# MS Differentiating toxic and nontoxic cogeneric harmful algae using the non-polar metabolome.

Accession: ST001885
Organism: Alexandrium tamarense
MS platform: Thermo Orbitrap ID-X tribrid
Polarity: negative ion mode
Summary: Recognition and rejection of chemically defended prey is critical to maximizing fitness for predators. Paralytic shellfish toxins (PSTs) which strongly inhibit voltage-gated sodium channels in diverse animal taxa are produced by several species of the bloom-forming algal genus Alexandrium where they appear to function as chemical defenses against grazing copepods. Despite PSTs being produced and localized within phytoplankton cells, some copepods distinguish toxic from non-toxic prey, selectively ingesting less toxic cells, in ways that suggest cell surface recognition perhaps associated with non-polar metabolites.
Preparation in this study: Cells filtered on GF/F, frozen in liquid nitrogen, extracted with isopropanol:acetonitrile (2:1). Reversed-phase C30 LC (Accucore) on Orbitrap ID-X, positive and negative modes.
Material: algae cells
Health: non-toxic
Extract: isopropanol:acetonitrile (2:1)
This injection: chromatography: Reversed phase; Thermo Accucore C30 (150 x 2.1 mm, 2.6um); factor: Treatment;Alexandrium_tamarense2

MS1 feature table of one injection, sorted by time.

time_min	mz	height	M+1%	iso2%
1.47	229.181	5.8e5	-	-
1.47	291.197	4.9e5	-	-
1.47	753.462	1.7e5	-	-
1.47	511.329	7.7e5	-	-
1.47	558.328	1.9e5	-	-
1.48	627.375	4.0e5	37	-
1.48	751.483	3.5e5	43	-
1.48	483.206	2.9e5	-	-
1.48	420.224	2.2e5	-	-
1.48	665.446	2.1e5	-	-
1.48	478.272	1.8e5	-	-
1.49	612.953	5.4e5	-	-
1.49	477.323	2.3e5	-	-
1.49	739.483	2.2e5	-	-
1.49	745.436	2.1e5	-	-
1.49	781.493	1.9e5	-	-
1.50	309.174	9.4e5	14	-
1.50	745.366	7.9e5	45	-
1.50	707.456	2.5e5	-	-
1.50	547.269	1.9e5	-	-
1.50	665.390	1.9e5	-	-
1.50	313.173	1.8e5	-	-
1.51	523.329	3.7e5	-	-
1.51	289.181	2.9e5	-	-
1.51	807.509	2.2e5	-	-
1.51	823.504	2.0e5	-	-
1.51	777.498	1.7e5	-	-
1.51	867.530	1.7e5	-	-
1.52	823.468	3.7e5	41	-
1.52	623.344	3.4e5	41	-
1.52	765.499	2.8e5	-	-
1.52	851.535	2.3e5	-	-
1.52	586.367	2.1e5	-	-
1.52	837.520	2.0e5	-	-
1.52	821.525	1.9e5	-	-
1.52	385.287	1.9e5	-	-
1.52	197.808	1.8e5	-	-
1.52	681.441	1.7e5	-	-
1.53	580.349	6.6e5	41	-
1.53	695.456	6.6e5	45	-
1.53	243.197	2.9e5	-	-
1.53	795.509	2.5e5	42	-
1.53	737.467	2.4e5	-	-
1.53	779.514	2.4e5	-	-
1.54	419.221	5.9e5	-	-
1.54	709.472	4.5e5	37	-
1.54	403.226	2.9e5	-	-
1.54	173.435	2.8e5	-	-
1.54	721.472	2.7e5	63	-
1.54	407.280	2.7e5	-	-
1.54	809.525	2.3e5	50	-
1.54	421.218	2.1e5	-	-
1.54	200.859	2.0e5	-	-
1.54	556.349	1.7e5	-	-
1.54	651.430	1.6e5	-	-
1.55	499.329	7.4e5	-	-
1.55	567.353	4.5e5	-	-
1.55	753.498	3.7e5	40	-
1.55	512.332	3.0e5	-	-
1.55	637.414	1.9e5	-	-
1.55	793.493	1.8e5	-	-
1.55	195.811	1.7e5	-	-
1.56	772.504	3.4e5	72	-
1.56	671.349	2.1e5	-	-
1.58	627.284	8.1e5	41	-
1.58	793.530	1.7e5	-	-
1.58	463.217	1.1e6	34	-
1.58	410.299	5.5e5	-	-
1.58	597.364	3.8e5	-	-
1.58	585.364	3.6e5	-	-
1.58	446.313	2.8e5	-	-
1.58	542.747	2.3e5	-	-
1.58	300.226	2.2e5	-	-
1.60	343.227	9.7e5	28	-
1.61	353.200	6.6e5	-	-
1.61	341.212	3.1e5	-	-
1.61	295.228	2.6e5	-	-
1.61	541.249	2.2e5	-	-
1.61	359.222	2.0e5	-	-
1.61	466.326	1.9e5	-	-
1.61	407.208	1.7e5	-	-
1.62	657.331	1.8e5	-	-
1.64	501.344	2.7e5	-	-
1.65	249.150	2.3e5	-	-
1.65	343.285	1.8e5	-	-
1.66	655.406	3.3e5	-	-
1.67	263.166	7.8e5	18	-
1.67	629.390	2.5e5	-	-
1.67	293.213	1.8e5	-	-
1.68	662.950	1.3e6	13	-
1.68	465.323	5.7e5	-	-
1.68	397.227	3.6e5	-	-
1.68	283.228	2.4e5	-	-
1.68	472.337	1.7e5	-	-
1.69	299.259	2.9e5	-	-
1.69	435.312	2.0e5	-	-
1.70	596.336	4.6e5	37	46
1.70	546.345	3.8e5	-	-
1.70	642.394	2.0e5	-	-
1.70	313.202	1.7e5	-	-
